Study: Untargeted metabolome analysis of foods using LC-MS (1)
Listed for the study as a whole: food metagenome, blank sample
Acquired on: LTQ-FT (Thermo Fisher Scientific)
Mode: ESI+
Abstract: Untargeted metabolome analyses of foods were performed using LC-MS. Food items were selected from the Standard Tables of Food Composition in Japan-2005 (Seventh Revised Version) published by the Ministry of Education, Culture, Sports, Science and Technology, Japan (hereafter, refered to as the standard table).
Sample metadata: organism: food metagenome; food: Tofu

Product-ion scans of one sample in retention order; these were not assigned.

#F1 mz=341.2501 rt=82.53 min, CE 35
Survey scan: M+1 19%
mz <- c(325.2153)
intensity <- c(100)

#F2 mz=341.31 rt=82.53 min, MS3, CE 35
mz <- c(85.7402, 106.8134, 121.1560, 145.0633, 159.0806, 163.1773, 173.0884, 177.1647, 187.1396, 233.4432, 239.6820, 243.0572, 247.2645, 251.1954, 259.1167, 267.4794, 287.1888, 295.0614, 323.2692)
intensity <- c(5, 4, 8, 7, 12, 6, 36, 10, 13, 36, 10, 6, 20, 53, 10, 5, 6, 15, 100)

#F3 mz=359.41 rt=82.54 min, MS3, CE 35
mz <- c(113.1414, 133.0553, 146.9763, 149.0767, 158.9060, 163.0563, 201.2874, 213.2242, 215.1832, 225.2187, 257.2831, 261.3998, 263.1069, 267.1055, 271.1561, 288.7837, 313.0367, 331.4386, 341.4396)
intensity <- c(5, 7, 18, 11, 16, 6, 4, 5, 5, 8, 9, 10, 4, 6, 10, 4, 8, 19, 100)

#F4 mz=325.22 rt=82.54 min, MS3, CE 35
mz <- c(144.9116, 169.1193, 170.9080, 181.1466, 185.1965, 199.0804, 208.9757, 245.1154, 247.1239, 283.2300, 305.1753, 307.3069)
intensity <- c(4, 11, 4, 8, 9, 9, 4, 5, 21, 9, 4, 100)

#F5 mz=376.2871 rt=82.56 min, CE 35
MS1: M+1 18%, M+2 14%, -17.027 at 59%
mz <- c(272.0040, 319.2946, 324.8450, 327.3013, 341.3825, 353.0331, 358.0426, 359.1061)
intensity <- c(6, 14, 5, 20, 100, 7, 13, 37)

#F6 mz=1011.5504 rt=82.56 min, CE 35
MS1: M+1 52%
mz <- c(682.7791, 683.6191, 732.6987, 742.4875, 849.4668, 964.9542, 993.5671)
intensity <- c(96, 65, 23, 54, 50, 97, 100)

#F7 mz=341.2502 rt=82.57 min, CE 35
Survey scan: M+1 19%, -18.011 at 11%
mz <- c(307.3502, 325.1657)
intensity <- c(5, 100)

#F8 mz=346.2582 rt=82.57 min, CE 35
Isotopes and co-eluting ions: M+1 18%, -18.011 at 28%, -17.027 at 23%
mz <- c(125.0228, 178.1720, 192.9633, 196.7670, 200.1017, 211.1695, 217.1791, 227.1083, 233.1588, 260.8675, 268.9934, 275.2986, 285.7541, 293.2177, 307.3373, 310.2942, 311.0376, 315.1522, 328.2803, 329.0463, 329.6887, 331.6576)
intensity <- c(9, 12, 12, 14, 8, 16, 13, 8, 13, 14, 14, 34, 16, 22, 11, 34, 18, 31, 72, 100, 13, 13)

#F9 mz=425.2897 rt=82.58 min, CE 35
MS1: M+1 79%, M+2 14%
mz <- c(243.2469, 245.1776, 261.1855, 263.1942, 313.1890, 331.2508, 341.2751, 359.3626, 389.2903, 406.0497, 407.1790, 407.9936)
intensity <- c(4, 6, 13, 16, 7, 18, 17, 100, 19, 6, 30, 4)

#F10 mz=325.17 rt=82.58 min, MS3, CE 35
mz <- c(109.0902, 151.1591, 170.9895, 185.1506, 195.1487, 219.2442, 225.1298, 247.1986, 269.3305, 307.3096)
intensity <- c(5, 7, 6, 10, 5, 7, 4, 33, 7, 100)

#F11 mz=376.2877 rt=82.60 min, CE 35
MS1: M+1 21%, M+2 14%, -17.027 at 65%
mz <- c(140.9788, 142.0902, 154.9792, 220.9235, 272.2457, 298.9302, 305.3206, 314.2384, 327.1833, 339.9474, 341.2735, 344.1376, 345.1466, 359.1465, 367.1774)
intensity <- c(5, 6, 8, 9, 5, 4, 7, 5, 16, 6, 100, 11, 5, 55, 13)

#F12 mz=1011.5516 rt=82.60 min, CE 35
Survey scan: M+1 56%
mz <- c(682.6081, 683.5738, 715.1451, 732.5026, 837.2762, 841.0323, 849.7092, 898.4225, 967.3741, 972.6952, 976.2098, 993.1438, 994.6827)
intensity <- c(24, 24, 16, 59, 34, 11, 34, 100, 28, 29, 11, 22, 90)

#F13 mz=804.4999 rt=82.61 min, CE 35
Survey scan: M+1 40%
mz <- c(505.5258, 527.5435, 545.5142, 546.4667, 586.5002, 627.6000, 645.4124, 646.4912, 650.5927, 668.5906, 685.8498, 686.5414, 704.3433, 750.3928, 768.4337, 785.6890, 786.4306, 787.3964)
intensity <- c(8, 13, 21, 12, 51, 21, 10, 12, 22, 74, 7, 46, 13, 25, 56, 5, 100, 10)

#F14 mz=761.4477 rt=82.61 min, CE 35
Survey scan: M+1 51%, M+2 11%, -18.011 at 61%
mz <- c(225.1228, 269.0594, 298.8846, 318.3211, 328.2416, 360.1451, 362.9380, 400.2225, 499.3373, 511.2078, 545.4758, 599.5140, 601.5590, 639.2011, 700.1870, 715.2343, 717.9849, 719.8965, 725.5657, 742.6967, 743.4411, 744.5123)
intensity <- c(6, 8, 22, 24, 51, 22, 38, 23, 30, 23, 10, 9, 11, 16, 7, 28, 18, 31, 14, 24, 100, 23)

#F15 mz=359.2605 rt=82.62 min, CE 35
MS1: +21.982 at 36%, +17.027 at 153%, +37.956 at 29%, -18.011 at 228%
mz <- c(251.2909, 265.2057, 323.3475, 341.2159)
intensity <- c(18, 7, 5, 100)

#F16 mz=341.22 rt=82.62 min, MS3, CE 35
mz <- c(109.0941, 120.9582, 135.1400, 146.9870, 169.1698, 173.0231, 188.3513, 191.1685, 233.2372, 251.1694, 259.1928, 323.2795)
intensity <- c(12, 5, 28, 4, 6, 23, 5, 5, 27, 9, 4, 100)

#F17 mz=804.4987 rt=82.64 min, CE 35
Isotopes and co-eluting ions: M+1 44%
mz <- c(369.6921, 400.4814, 423.2984, 505.3563, 545.4863, 546.4349, 572.5417, 586.4001, 607.5561, 609.3432, 627.3940, 628.3494, 645.7197, 646.6455, 650.3812, 664.1782, 668.5432, 686.4493, 725.4052, 750.4866, 768.6185, 786.4556)
intensity <- c(8, 5, 15, 15, 18, 12, 5, 43, 5, 8, 29, 5, 11, 5, 11, 6, 100, 36, 12, 20, 23, 85)

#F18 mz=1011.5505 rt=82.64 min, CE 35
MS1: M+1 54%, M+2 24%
mz <- c(478.3568, 597.2925, 681.6556, 698.3494, 732.7015, 802.6714, 936.7555, 956.6912, 965.0485, 993.8481)
intensity <- c(13, 98, 22, 23, 100, 77, 25, 40, 32, 63)

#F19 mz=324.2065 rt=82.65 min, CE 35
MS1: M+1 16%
mz <- c(268.1654)
intensity <- c(100)

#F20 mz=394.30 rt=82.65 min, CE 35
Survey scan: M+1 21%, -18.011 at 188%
mz <- c(163.1984, 190.9017, 223.9916, 249.9843, 257.1163, 264.0505, 271.1633, 281.3302, 283.2365, 325.1272, 326.1393, 331.3277, 341.3632, 344.9042, 350.0129, 353.0536, 358.9869, 362.7426, 363.4267, 376.1196, 377.4202)
intensity <- c(6, 10, 15, 15, 6, 34, 33, 13, 6, 26, 13, 5, 100, 11, 8, 14, 38, 12, 20, 64, 68)

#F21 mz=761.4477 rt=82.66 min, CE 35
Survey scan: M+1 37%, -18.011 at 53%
mz <- c(287.0415, 313.0706, 387.2712, 397.1241, 398.3496, 428.8713, 452.9304, 479.5131, 507.0386, 575.7377, 589.1281, 593.2938, 611.1230, 640.3089, 663.6209, 715.3015, 717.7123, 719.7436, 724.6799, 743.1374, 744.5389)
intensity <- c(15, 23, 17, 25, 28, 34, 11, 35, 43, 14, 20, 7, 89, 28, 24, 40, 13, 41, 11, 100, 17)

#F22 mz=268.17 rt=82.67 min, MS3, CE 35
mz <- c(212.0863, 252.1640)
intensity <- c(100, 6)

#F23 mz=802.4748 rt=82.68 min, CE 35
mz <- c(463.5347, 523.1545, 527.4494, 545.5260, 546.3746, 563.4889, 586.4589, 627.3939, 628.4343, 645.1702, 646.6029, 650.4915, 663.9622, 664.6118, 668.5336, 686.5180, 704.4272, 750.4520, 767.8996, 768.5200, 785.7150, 786.4468)
intensity <- c(8, 6, 14, 17, 25, 10, 90, 29, 5, 18, 5, 14, 6, 5, 100, 58, 10, 20, 7, 36, 7, 62)

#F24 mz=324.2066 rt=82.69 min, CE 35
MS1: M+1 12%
mz <- c(268.1043)
intensity <- c(100)

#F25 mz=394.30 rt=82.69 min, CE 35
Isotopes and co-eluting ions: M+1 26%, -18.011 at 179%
mz <- c(135.0055, 154.8402, 178.8817, 181.1982, 230.8889, 237.2487, 254.2311, 264.2374, 282.0199, 291.3235, 292.2141, 295.2044, 309.0289, 323.3320, 327.2441, 338.6502, 340.1985, 341.2732, 349.2795, 359.0421, 376.3560, 377.2102)
intensity <- c(17, 26, 21, 17, 26, 14, 16, 22, 35, 41, 15, 11, 11, 19, 29, 31, 18, 82, 14, 17, 100, 58)

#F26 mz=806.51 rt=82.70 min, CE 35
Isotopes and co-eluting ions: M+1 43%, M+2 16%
mz <- c(489.3936, 524.6516, 546.3730, 587.4998, 611.4228, 612.2551, 629.4472, 630.5023, 647.5813, 648.3651, 651.9935, 668.9716, 669.8030, 670.4998, 687.5900, 688.4882, 706.5825, 709.5032, 752.5068, 770.5158, 787.6199, 788.5489)
intensity <- c(5, 6, 9, 17, 8, 7, 9, 27, 5, 11, 5, 9, 26, 47, 13, 31, 7, 8, 27, 100, 22, 73)

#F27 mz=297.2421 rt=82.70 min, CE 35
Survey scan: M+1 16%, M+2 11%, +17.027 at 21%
mz <- c(197.0354, 237.2391, 239.2919, 251.1721, 279.1738)
intensity <- c(6, 5, 9, 5, 100)

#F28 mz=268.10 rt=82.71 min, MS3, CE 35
mz <- c(212.1615, 252.1911)
intensity <- c(100, 8)

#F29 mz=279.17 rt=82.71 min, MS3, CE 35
mz <- c(81.0592, 97.0891, 120.9952, 135.1214, 148.8552, 153.4158, 154.6843, 159.0509, 167.0000, 169.0870, 175.1400, 181.3946, 183.0580, 201.1018, 203.1299, 209.0569, 219.1206, 221.1441, 237.0680, 243.2238, 251.5493, 261.1963)
intensity <- c(9, 12, 8, 13, 9, 13, 19, 9, 6, 33, 11, 8, 23, 37, 35, 11, 15, 39, 29, 57, 9, 100)

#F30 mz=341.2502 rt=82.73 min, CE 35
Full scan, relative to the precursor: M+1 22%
mz <- c(323.2852)
intensity <- c(100)
